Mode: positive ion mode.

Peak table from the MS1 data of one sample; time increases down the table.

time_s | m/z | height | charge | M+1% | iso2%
534 | 425.131 | 6.9e1 | - | - | -
534 | 488.257 | 4.5e1 | - | - | -
534 | 489.234 | 3.4e1 | - | - | -
535 | 474.241 | 1.3e2 | 1 | 35 | -
535 | 267.120 | 1.3e2 | 1 | 20 | -
535 | 432.232 | 1.3e2 | - | - | -
535 | 409.157 | 8.5e1 | 1 | 26 | -
535 | 139.986 | 3.2e1 | - | - | -
535 | 486.091 | 9.3e1 | 1 | 50 | -
535 | 369.164 | 5.6e1 | - | - | -
536 | 466.215 | 8.8e1 | - | - | -
536 | 130.007 | 7.7e1 | - | - | -
536 | 281.099 | 7.7e1 | - | - | -
536 | 433.240 | 3.4e1 | - | - | -
538 | 288.284 | 3.5e1 | - | - | -
540 | 389.182 | 6.5e1 | - | - | -
540 | 405.204 | 4.5e1 | - | - | -
541 | 486.097 | 6.0e1 | - | - | -
541 | 111.983 | 3.8e1 | - | - | -
542 | 433.240 | 3.6e1 | - | - | -
543 | 182.970 | 3.9e1 | - | - | -
545 | 154.987 | 4.7e1 | - | - | -
546 | 281.096 | 4.5e1 | - | - | -
546 | 111.982 | 3.6e1 | - | - | -
546 | 487.097 | 3.3e1 | - | - | -
547 | 405.198 | 3.7e1 | - | - | -
547 | 475.244 | 3.5e1 | - | - | -
548 | 486.096 | 4.1e1 | - | - | -
549 | 102.012 | 4.1e1 | - | - | -
549 | 369.165 | 3.6e1 | - | - | -
549 | 281.101 | 3.5e1 | - | - | -
550 | 154.987 | 3.8e1 | 1 | 16 | -
552 | 149.953 | 5.4e1 | - | - | -
552 | 405.201 | 3.7e1 | - | - | -
553 | 288.285 | 7.1e1 | - | - | -
555 | 154.988 | 3.8e1 | - | - | -
556 | 186.955 | 9.0e1 | - | - | -
556 | 790.385 | 3.9e1 | - | - | -
557 | 466.217 | 3.9e1 | - | - | -
557 | 130.965 | 9.7e1 | - | - | -
558 | 159.967 | 3.4e1 | - | - | -
561 | 267.116 | 5.3e1 | - | - | -
564 | 432.228 | 7.9e1 | - | - | -
564 | 404.202 | 7.6e1 | - | - | -
564 | 139.984 | 4.1e1 | - | - | -
565 | 111.983 | 4.0e1 | - | - | -
566 | 242.279 | 5.3e1 | - | - | -
567 | 267.120 | 6.2e1 | - | - | -
568 | 288.286 | 7.0e1 | - | - | -
568 | 115.964 | 3.2e1 | - | - | -
569 | 151.950 | 4.2e1 | - | - | -
569 | 154.990 | 3.3e1 | - | - | -
571 | 154.987 | 4.1e1 | - | - | -
572 | 149.951 | 5.9e1 | - | - | -
572 | 242.282 | 4.2e1 | 1 | 24 | -
572 | 102.012 | 3.3e1 | - | - | -
576 | 184.984 | 3.5e1 | - | - | -
576 | 154.984 | 4.4e1 | - | - | -
577 | 154.989 | 4.7e1 | - | - | -
579 | 242.278 | 4.5e1 | - | - | -
580 | 169.975 | 3.3e1 | - | - | -
581 | 130.965 | 9.0e1 | - | - | -
581 | 288.291 | 4.1e1 | - | - | -
581 | 288.284 | 3.6e1 | - | - | -
585 | 154.990 | 4.5e1 | - | - | -
589 | 154.984 | 5.3e1 | - | - | -
589 | 242.283 | 4.3e1 | - | - | -
590 | 141.959 | 6.5e1 | - | - | -
590 | 149.955 | 4.5e1 | - | - | -
591 | 154.988 | 4.0e1 | - | - | -
593 | 182.980 | 3.8e1 | - | - | -
594 | 242.283 | 4.1e1 | - | - | -
595 | 337.230 | 3.5e1 | - | - | -
598 | 139.985 | 4.2e1 | - | - | -
599 | 191.176 | 6.7e1 | 1 | 14 | -
600 | 135.115 | 6.2e1 | 1 | 13 | -
600 | 154.981 | 4.7e1 | - | - | -
600 | 346.291 | 1.1e2 | - | - | -
600 | 186.955 | 7.4e1 | - | - | -
601 | 297.239 | 4.1e1 | - | - | -
603 | 111.985 | 3.3e1 | - | - | -
603 | 102.012 | 3.8e1 | - | - | -
605 | 376.297 | 3.7e1 | 1 | 30 | -
606 | 390.315 | 6.4e1 | - | - | -
606 | 376.303 | 3.7e1 | - | - | -
609 | 182.968 | 4.8e1 | - | - | -
610 | 151.952 | 3.3e1 | - | - | -
612 | 141.959 | 7.0e1 | - | - | -
612 | 337.227 | 3.7e1 | - | - | -
613 | 154.986 | 4.5e1 | - | - | -
615 | 149.952 | 6.6e1 | - | - | -
616 | 354.278 | 6.2e1 | - | - | -
617 | 111.981 | 3.5e1 | - | - | -
619 | 151.951 | 4.2e1 | - | - | -
622 | 151.947 | 3.3e1 | - | - | -
624 | 191.176 | 3.8e1 | - | - | -
627 | 139.989 | 3.6e1 | - | - | -
628 | 390.316 | 3.4e1 | - | - | -
629 | 154.984 | 4.2e1 | - | - | -
629 | 153.947 | 3.3e1 | - | - | -
630 | 141.959 | 6.4e1 | - | - | -
630 | 191.176 | 3.6e1 | - | - | -
631 | 151.950 | 3.7e1 | - | - | -
632 | 354.282 | 5.1e1 | - | - | -
632 | 154.983 | 4.5e1 | - | - | -
635 | 111.982 | 3.5e1 | - | - | -
635 | 141.962 | 6.1e1 | - | - | -
635 | 154.988 | 4.5e1 | - | - | -
636 | 354.279 | 5.0e1 | - | - | -
638 | 151.949 | 4.2e1 | - | - | -
639 | 346.292 | 3.9e1 | - | - | -
639 | 184.982 | 3.5e1 | - | - | -
641 | 354.279 | 5.4e1 | - | - | -
642 | 141.959 | 6.4e1 | - | - | -
643 | 103.505 | 4.2e1 | - | - | -
644 | 184.982 | 3.2e1 | - | - | -
645 | 141.954 | 3.8e1 | - | - | -
648 | 141.959 | 5.6e1 | - | - | -
649 | 143.962 | 3.2e1 | - | - | -
650 | 354.279 | 5.7e1 | - | - | -
653 | 186.957 | 7.8e1 | - | - | -
653 | 200.197 | 3.9e1 | - | - | -
653 | 111.982 | 3.3e1 | - | - | -
653 | 200.201 | 3.5e1 | - | - | -
655 | 354.283 | 4.9e1 | - | - | -
657 | 184.981 | 4.1e1 | - | - | -
659 | 139.986 | 4.3e1 | - | - | -
659 | 200.198 | 3.4e1 | - | - | -
660 | 128.950 | 5.2e1 | - | - | -
661 | 121.958 | 3.2e1 | - | - | -
662 | 141.962 | 6.5e1 | - | - | -
662 | 154.987 | 4.6e1 | - | - | -
662 | 153.949 | 3.4e1 | - | - | -
664 | 141.958 | 5.9e1 | - | - | -
668 | 186.961 | 6.8e1 | - | - | -
672 | 101.070 | 3.4e1 | - | - | -
673 | 154.991 | 3.7e1 | - | - | -
681 | 153.949 | 3.3e1 | - | - | -
683 | 130.962 | 3.4e1 | - | - | -
684 | 182.967 | 4.3e1 | - | - | -
684 | 141.956 | 5.3e1 | - | - | -
687 | 184.984 | 4.2e1 | - | - | -
688 | 101.070 | 3.2e1 | - | - | -
688 | 154.988 | 3.6e1 | - | - | -
693 | 141.959 | 5.3e1 | - | - | -
693 | 130.965 | 5.0e1 | - | - | -
696 | 128.953 | 3.2e1 | - | - | -
696 | 184.981 | 5.8e1 | - | - | -
696 | 154.984 | 3.7e1 | - | - | -
700 | 186.959 | 6.6e1 | - | - | -
701 | 141.963 | 6.3e1 | - | - | -
703 | 184.985 | 4.5e1 | - | - | -
704 | 110.017 | 5.8e1 | - | - | -
704 | 143.958 | 3.6e1 | - | - | -
707 | 149.952 | 8.1e1 | - | - | -
708 | 410.346 | 5.1e1 | - | - | -
708 | 616.458 | 4.2e1 | 1 | 38 | -
708 | 423.329 | 3.3e1 | - | - | -
709 | 572.427 | 5.7e1 | - | - | -
710 | 335.275 | 6.4e1 | - | - | -
710 | 143.960 | 3.6e1 | - | - | -
710 | 529.420 | 3.2e1 | - | - | -
711 | 184.985 | 4.8e1 | - | - | -
712 | 396.325 | 5.6e1 | - | - | -
712 | 128.950 | 3.9e1 | - | - | -
712 | 186.963 | 5.8e1 | - | - | -
712 | 366.312 | 4.9e1 | - | - | -
712 | 410.340 | 4.3e1 | - | - | -
712 | 423.323 | 3.4e1 | - | - | -
713 | 454.364 | 5.4e1 | - | - | -
713 | 440.350 | 9.3e1 | 1 | 36 | -
713 | 379.300 | 4.3e1 | - | - | -
713 | 154.991 | 3.2e1 | - | - | -
715 | 151.950 | 4.6e1 | - | - | -
715 | 410.336 | 4.6e1 | - | - | -
715 | 401.284 | 3.6e1 | - | - | -
715 | 101.069 | 3.5e1 | - | - | -
716 | 423.330 | 3.9e1 | - | - | -
716 | 485.385 | 3.4e1 | - | - | -
716 | 542.417 | 3.4e1 | - | - | -
717 | 529.408 | 3.7e1 | - | - | -
719 | 153.952 | 3.2e1 | - | - | -
719 | 186.959 | 5.2e1 | - | - | -
720 | 616.470 | 3.4e1 | - | - | -
721 | 154.984 | 3.6e1 | - | - | -
722 | 380.324 | 3.4e1 | - | - | -
722 | 153.949 | 3.8e1 | - | - | -
725 | 572.431 | 7.0e1 | - | - | -
728 | 396.328 | 5.9e1 | - | - | -
728 | 616.456 | 4.3e1 | - | - | -
729 | 379.303 | 5.6e1 | - | - | -
730 | 380.318 | 3.8e1 | - | - | -
730 | 153.947 | 3.7e1 | - | - | -
731 | 158.961 | 9.0e1 | - | - | -
731 | 454.371 | 6.1e1 | - | - | -
731 | 542.411 | 4.2e1 | - | - | -
732 | 366.316 | 4.4e1 | - | - | -
732 | 141.959 | 4.4e1 | - | - | -
732 | 151.948 | 4.1e1 | - | - | -
732 | 512.409 | 3.2e1 | - | - | -
